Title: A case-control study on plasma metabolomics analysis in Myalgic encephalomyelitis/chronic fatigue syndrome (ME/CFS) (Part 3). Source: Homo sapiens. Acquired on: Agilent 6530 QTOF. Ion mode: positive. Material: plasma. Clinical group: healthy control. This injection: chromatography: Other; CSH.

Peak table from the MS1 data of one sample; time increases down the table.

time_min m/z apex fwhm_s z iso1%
5.70 1289.357 2.5e3 4 - -
5.71 1201.374 1.1e4 5 2 151
5.71 523.881 8.7e3 24 - -
5.71 759.601 4.2e3 8 - -
5.71 1230.352 4.1e3 4 2 111
5.71 781.114 2.4e3 4 - -
5.72 1594.672 7.2e3 5 1 91
5.72 1652.127 5.3e3 6 1 124
5.72 582.512 3.9e3 4 - -
5.72 566.941 3.4e3 13 - -
5.72 1232.349 2.7e3 3 - -
5.72 867.037 2.7e3 7 1 59
5.73 770.584 8.2e3 4 - -
5.73 253.241 6.0e3 3 - -
5.73 825.593 4.1e3 2 - -
5.73 726.546 3.5e3 3 - -
5.73 1578.157 3.5e3 7 - -
5.73 1544.162 2.5e3 5 - -
5.73 239.146 2.5e3 3 - -
5.74 771.625 4.8e3 5 - -
5.74 903.694 4.8e3 7 - -
5.74 350.254 4.5e3 5 - -
5.74 151.097 3.3e3 12 - -
5.74 1697.057 1.1e4 7 1 118
5.74 1554.146 6.3e3 4 1 116
5.74 435.318 4.0e3 6 - -
5.74 774.250 3.5e3 4 1 71
5.74 548.926 3.3e3 39 - -
5.74 1531.193 3.1e3 3 1 73
5.74 1417.819 2.5e3 5 - -
5.75 194.120 8.0e3 3 - -
5.75 532.900 7.9e3 34 - -
5.75 924.499 4.7e3 8 1 68
5.75 1504.159 4.4e3 4 1 112
5.75 869.544 4.3e3 8 - -
5.75 1561.185 3.9e3 4 - -
5.75 1100.864 3.8e3 10 1 89
5.75 480.395 3.5e3 17 - -
5.76 824.605 5.8e3 3 - -
5.76 255.234 5.4e3 2 - -
